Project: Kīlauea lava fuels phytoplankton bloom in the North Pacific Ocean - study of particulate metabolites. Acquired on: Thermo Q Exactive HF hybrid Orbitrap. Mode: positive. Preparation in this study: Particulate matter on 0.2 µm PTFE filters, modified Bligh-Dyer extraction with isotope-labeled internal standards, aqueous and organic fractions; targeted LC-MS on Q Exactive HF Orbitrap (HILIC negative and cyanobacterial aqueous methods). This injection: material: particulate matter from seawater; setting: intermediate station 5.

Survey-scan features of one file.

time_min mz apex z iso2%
6.05 167.548 8.6e4 - -
6.05 279.030 3.5e4 - -
6.06 264.117 7.5e4 - -
6.06 207.124 1.2e5 - -
6.06 197.020 3.4e4 - -
6.08 188.563 2.2e5 - -
6.08 156.991 2.2e5 - -
6.09 102.043 4.5e4 - -
6.09 99.014 3.4e4 - -
6.10 111.021 4.7e5 - -
6.10 111.538 5.9e4 - -
6.10 156.991 1.9e5 - -
6.11 94.546 1.2e5 - -
6.11 523.221 4.4e4 - -
6.12 156.991 2.0e5 - -
6.15 222.620 5.1e4 - -
6.15 207.138 3.5e4 - -
6.16 111.522 4.4e4 - -
6.16 173.959 3.5e4 - -
6.17 197.020 5.0e4 - -
6.17 111.021 5.3e5 - -
6.17 188.563 2.4e5 - -
6.17 94.546 1.2e5 - -
6.18 156.991 2.2e5 - -
6.18 111.522 4.5e4 - -
6.18 214.986 3.7e4 - -
6.18 227.983 1.9e5 - -
6.18 158.986 9.9e4 - -
6.20 272.199 3.8e4 - -
6.20 95.050 4.4e5 - -
6.20 276.933 3.9e4 - -
6.21 111.021 5.3e5 - -
6.22 236.165 3.2e5 1 -
6.22 156.991 2.3e5 - -
6.24 123.046 1.5e5 - -
6.24 222.618 6.0e4 - -
6.25 467.283 5.1e4 - -
6.25 90.009 3.8e4 - -
6.26 94.546 1.4e5 - -
6.26 111.522 6.4e4 - -
6.26 99.014 3.4e4 - -
6.27 104.071 7.2e4 - -
6.27 197.020 3.6e4 - -
6.28 188.563 1.6e5 - -
6.29 111.522 5.2e4 - -
6.30 157.086 3.6e4 - -
6.31 203.128 8.1e4 - -
6.31 182.581 5.5e4 - -
6.32 323.128 7.8e4 - -
6.32 361.197 5.3e4 - -
6.32 185.117 4.2e4 - -
6.32 197.020 3.9e4 - -
6.32 188.563 1.8e5 - -
6.32 360.191 6.5e4 - -
6.32 282.101 3.7e4 - -
6.33 162.068 4.6e4 - -
6.33 359.184 4.6e4 - -
6.34 111.021 5.0e5 - -
6.34 197.020 4.0e4 - -
6.35 188.563 2.2e5 - -
6.37 111.522 4.4e4 - -
6.37 111.021 4.9e5 - -
6.37 198.149 1.3e5 - -
6.38 216.159 7.4e4 - -
6.38 296.141 1.5e5 - -
6.38 94.547 1.4e5 - -
6.39 156.991 2.2e5 - -
6.39 179.064 4.9e4 - -
6.39 214.986 3.6e4 - -
6.40 219.160 4.1e4 - -
6.40 171.149 6.6e5 1 -
6.40 111.021 4.7e5 - -
6.40 279.159 1.1e5 1 -
6.40 209.077 1.1e5 - -
6.40 380.095 9.0e4 - -
6.40 144.138 6.1e4 - -
6.40 153.011 5.7e4 - -
6.40 190.058 5.4e4 - -
6.40 186.185 5.3e4 - -
6.40 228.232 4.6e4 - -
6.40 470.943 3.8e4 - -
6.41 95.050 7.4e5 - -
6.41 111.541 3.4e5 - -
6.41 370.066 1.6e5 - -
6.41 216.094 9.7e4 - -
6.41 293.999 7.7e4 - -
6.41 259.148 5.4e4 - -
6.41 187.126 5.1e4 - -
6.41 142.004 5.0e4 - -
6.41 329.040 3.6e4 - -
6.42 319.054 2.4e5 - -
6.42 215.089 1.9e5 - -
6.42 189.060 1.3e5 - -
6.42 216.096 1.3e5 - -
6.42 102.092 9.0e4 - -
6.42 176.554 6.4e4 - -
6.42 372.063 5.7e4 - -
6.42 262.050 4.3e4 - -
6.42 198.185 4.2e4 - -
6.42 99.014 3.9e4 - -
6.42 142.996 3.8e4 - -
6.42 412.304 3.3e4 - -
6.42 196.048 3.8e5 2 -
6.42 167.548 1.3e5 - -
6.42 274.090 1.1e5 - -
6.42 199.181 1.1e5 - -
6.42 222.620 6.7e4 - -
6.42 340.072 4.6e4 - -
6.42 199.054 4.1e4 - -
6.42 315.096 3.3e4 - -
6.43 111.021 4.9e5 - -
6.43 94.546 1.5e5 - -
6.43 102.026 5.0e4 - -
6.43 317.091 4.4e4 - -
6.43 214.986 3.8e4 - -
6.43 214.064 3.8e4 - -
6.43 279.030 3.7e4 - -
6.44 167.548 1.1e5 - -
6.44 173.959 3.9e4 - -
6.44 149.023 3.1e5 - -
6.44 320.057 3.4e4 - -
6.45 157.085 3.4e4 - -
6.45 156.991 2.2e5 - -
6.45 123.046 1.6e5 - -
6.45 169.086 3.7e4 - -
6.46 111.021 5.4e5 - -
6.46 201.150 1.5e5 - -
6.46 130.159 3.7e4 - -
6.46 158.003 6.9e5 - -
6.46 184.170 2.9e5 1 -
6.46 625.005 9.4e4 - -
6.46 111.522 5.4e4 - -
6.46 640.034 3.6e4 - -
6.46 135.102 3.5e4 - -
6.47 155.991 1.3e5 - -
6.47 623.008 1.0e5 - -
6.47 214.115 4.2e4 - -
6.48 304.248 3.7e4 - -
6.48 143.070 3.3e4 - -
6.48 102.026 4.3e4 - -
6.49 158.003 6.8e5 - -
6.49 156.991 2.1e5 - -
6.50 117.028 4.5e4 - -
6.50 151.005 3.6e4 - -
6.50 197.020 3.3e4 - -
6.50 158.003 6.7e5 - -
6.50 218.157 2.9e5 - -
6.50 153.127 6.9e4 - -
6.50 214.986 3.8e4 - -
6.51 195.088 7.8e4 - -
6.51 135.117 3.3e4 - -
6.51 209.573 3.8e4 - -
6.52 171.138 4.1e4 - -
6.52 213.283 3.8e4 - -
6.52 171.006 2.2e5 - -
6.52 102.042 5.3e4 - -
6.53 111.021 5.1e5 - -
6.54 156.991 2.4e5 - -
6.54 94.547 1.4e5 - -
6.54 202.180 4.4e4 - -
6.54 101.769 3.6e4 - -
6.54 102.301 3.4e4 - -
6.55 214.900 3.5e4 - -
6.55 167.548 1.0e5 - -
6.55 222.620 6.2e4 - -
6.55 477.086 5.6e4 - -
6.56 120.024 1.5e5 - -
6.56 201.131 1.1e5 - -
6.56 240.139 5.7e4 - -
6.57 156.991 2.3e5 - -
6.57 222.112 1.5e5 - -
6.57 184.003 1.2e5 - -
6.57 201.146 7.1e4 - -
6.57 99.014 5.7e4 - -
6.58 102.128 8.9e4 - -
6.58 103.034 4.1e4 - -
6.59 111.021 5.0e5 - -
6.59 197.020 4.5e4 - -
6.60 202.143 6.1e4 - -
6.61 111.021 5.1e5 - -
6.61 102.092 7.9e4 - -
6.61 169.009 7.0e4 - -
6.61 208.133 5.4e4 - -
6.62 94.546 1.6e5 - -
6.62 125.045 3.5e4 - -
6.62 156.991 2.2e5 - -
6.62 243.159 5.0e4 - -
6.63 168.016 4.9e5 - -
6.63 111.021 5.8e5 - -
6.63 597.346 4.9e4 - -
6.64 95.050 4.8e5 - -
6.64 149.023 2.8e5 - -
6.64 111.522 5.1e4 - -
6.67 197.020 4.1e4 - -
6.67 286.942 1.7e5 - -
6.67 99.014 3.6e4 - -
6.68 343.212 2.5e5 1 -
6.68 102.092 8.5e4 - -
6.69 222.621 6.1e4 - -
6.69 342.205 4.2e4 - -
6.69 111.021 5.1e5 - -
6.70 152.995 3.4e5 - -
6.71 205.086 1.3e5 - -
6.72 173.959 3.4e4 - -
6.73 95.050 3.9e5 - -
6.73 260.149 3.8e4 - -
6.73 102.301 3.6e4 - -
6.73 101.769 3.4e4 - -
6.74 303.884 4.4e4 - -
6.74 111.024 4.1e4 - -
6.74 197.020 3.6e4 - -
6.74 214.986 3.6e4 - -
6.75 94.546 1.9e5 - -
6.75 156.991 2.3e5 - -
6.75 257.138 3.6e4 - -
6.76 426.270 4.1e4 - -
6.77 171.138 3.4e4 - -
6.78 111.522 4.3e4 - -
6.78 188.563 2.2e5 - -
6.78 156.991 2.2e5 - -
6.78 178.991 1.0e5 - -
6.79 111.021 5.3e5 - -
6.79 209.201 4.4e4 - -
6.80 231.143 9.2e4 - -
6.80 102.092 7.7e4 - -
6.80 190.979 4.5e4 - -
6.81 95.050 3.7e5 - -
6.81 214.986 4.1e4 - -
6.81 111.522 5.3e4 - -
6.81 99.014 3.4e4 - -
6.82 221.154 3.5e4 - -
6.83 95.050 3.4e5 - -
6.85 111.021 5.2e5 - -
6.85 95.050 3.6e5 - -
6.85 197.020 4.5e4 - -
6.87 120.024 1.2e5 - -
6.88 156.991 2.1e5 - -
6.90 188.563 2.1e5 - -
6.90 470.296 4.1e4 - -
6.90 309.254 3.7e4 - -
6.91 300.172 3.5e4 - -
6.91 99.014 3.4e4 - -
6.91 133.084 1.4e5 - -
6.91 134.090 1.1e5 - -
6.91 102.092 6.9e4 - -
6.91 301.179 6.1e4 - -
6.91 135.097 5.3e4 - -
6.92 111.021 4.8e5 - -
6.93 95.050 3.5e5 - -
6.93 149.023 2.5e5 - -
6.94 167.548 6.2e4 - -
6.94 169.009 6.1e4 - -
6.94 111.522 5.3e4 - -
6.95 102.092 7.7e4 - -
6.95 111.021 5.1e5 - -
6.95 156.991 2.0e5 - -
6.95 612.308 4.5e4 - -
6.95 261.110 3.9e4 - -
6.95 99.014 3.8e4 - -
6.96 222.622 4.3e4 - -
6.96 197.020 4.3e4 - -
6.97 95.050 3.8e5 - -
6.98 102.092 7.4e4 - -
6.98 213.018 3.5e4 - -
6.98 90.009 3.4e4 - -
6.99 637.308 4.9e4 - -
7.00 188.563 2.0e5 - -
7.00 138.128 4.2e4 - -
7.01 513.325 4.5e5 1 -
7.01 172.038 5.3e4 - -
7.01 101.769 4.1e4 - -
7.01 338.091 4.1e4 - -
7.01 102.301 4.0e4 - -
7.02 222.620 6.1e4 - -
7.02 290.964 3.6e4 - -
7.03 246.170 4.2e4 - -
7.04 156.991 2.1e5 - -
7.04 192.138 6.6e4 - -
7.04 197.020 4.0e4 - -
7.04 99.014 3.7e4 - -
7.04 181.048 1.0e5 - -
7.05 165.070 7.6e4 - -
7.05 95.050 3.4e5 - -
7.05 188.563 1.9e5 - -
7.05 102.027 5.5e4 - -
7.06 158.003 6.3e5 - -
7.07 156.991 2.0e5 - -
7.07 103.956 1.7e5 - -
7.07 239.128 6.8e4 - -
7.08 111.021 5.2e5 - -
7.08 246.243 9.7e4 - -
7.08 163.075 8.4e4 - -
7.08 102.092 7.7e4 - -
7.08 261.110 7.2e4 - -
7.09 99.014 3.9e4 - -
7.09 219.143 5.7e4 - -
7.10 456.275 4.4e4 - -
7.10 297.206 3.5e4 - -
7.11 171.034 6.3e5 - -
7.11 95.044 2.5e5 - -
7.11 188.563 2.1e5 - -
7.11 222.621 5.8e4 - -
7.11 111.522 4.5e4 - -
7.11 214.986 3.7e4 - -
7.13 111.092 9.8e4 - -
7.13 558.349 6.4e4 - -
7.14 111.021 4.7e5 - -
7.15 148.106 1.9e5 - -
7.15 223.138 1.5e5 - -
7.15 209.077 6.8e4 - -
7.16 156.991 2.1e5 - -
7.16 111.522 4.8e4 - -
7.17 119.085 3.4e4 - -
7.18 103.038 1.0e5 - -
7.18 315.158 4.4e4 - -
7.18 111.021 5.0e5 - -
7.18 102.092 6.1e4 - -
7.19 102.041 5.9e4 - -
7.19 102.027 5.8e4 - -
7.19 274.090 3.5e4 - -
7.20 196.170 1.0e5 - -
7.20 197.020 4.6e4 - -
7.20 637.308 5.8e5 1 8
7.20 557.351 1.8e5 1 -
7.20 169.017 5.2e4 - -
7.20 659.290 4.0e4 - -
7.21 135.081 3.7e4 - -
7.21 188.563 1.9e5 - -
7.21 193.063 3.5e4 - -
7.22 102.092 8.0e4 - -
7.22 248.128 7.7e4 - -
7.22 602.375 5.4e4 - -
7.22 94.546 2.1e5 - -
7.22 253.144 3.8e4 - -
7.23 95.044 2.8e5 - -
7.24 188.563 2.0e5 2 -
7.24 212.165 1.8e5 - -
7.24 230.175 1.3e5 - -
7.24 158.154 1.2e5 - -
7.24 337.143 9.1e4 - -
7.24 189.589 6.1e4 - -
7.24 199.133 4.9e4 - -
7.24 135.117 3.7e4 - -
7.24 166.064 1.6e5 - -
7.24 217.143 9.9e4 - -
7.25 169.075 4.3e4 - -
7.25 132.035 4.3e4 - -
7.25 99.014 4.3e4 - -
7.25 199.988 9.0e5 - -
7.25 209.060 6.6e4 - -
7.25 153.127 5.6e4 - -
7.25 111.521 3.7e4 - -
7.28 287.141 7.9e4 - -
7.28 102.041 6.6e4 - -
7.28 304.167 4.3e4 - -
7.28 214.986 3.9e4 - -
7.30 209.077 7.0e4 - -
7.31 220.079 9.7e4 - -
7.31 102.027 6.4e4 - -
7.31 169.009 6.2e4 - -
7.31 646.401 4.2e4 - -
7.31 168.010 7.2e4 - -
7.32 99.014 3.4e4 - -
7.33 141.983 4.4e4 - -
7.34 215.980 2.0e5 - -
7.34 111.522 6.1e4 - -
7.34 197.020 4.5e4 - -
7.35 111.021 4.4e5 - -
7.35 191.107 3.4e4 - -
7.36 342.264 3.7e4 - -
7.37 111.021 4.5e5 - -
7.37 101.769 3.9e4 - -
7.37 102.301 3.8e4 - -
7.37 99.014 3.6e4 - -
7.37 188.563 2.2e5 - -
7.37 165.068 1.4e5 - -
7.38 156.991 1.9e5 - -
7.40 111.021 4.9e5 - -
7.40 216.196 1.2e5 - -
7.40 198.185 4.2e4 - -
7.41 95.050 3.0e5 - -
7.41 124.045 4.6e4 - -
7.42 149.023 5.7e5 1 -
7.42 223.097 1.3e5 - -
7.42 111.522 4.7e4 - -
7.42 222.623 6.1e4 - -
7.43 190.050 5.9e4 - -
7.43 304.690 3.3e4 - -
7.43 156.991 2.0e5 - -
7.43 185.154 5.5e4 - -
7.43 167.143 5.5e4 - -
7.43 99.014 5.1e4 - -
7.43 197.020 3.9e4 - -
7.45 151.005 4.1e4 - -
7.46 141.983 4.6e4 - -
7.47 156.991 2.1e5 - -
7.47 188.563 1.8e5 - -
7.47 300.106 4.5e4 - -
7.47 111.021 5.0e5 - -
7.47 199.566 6.5e4 - -
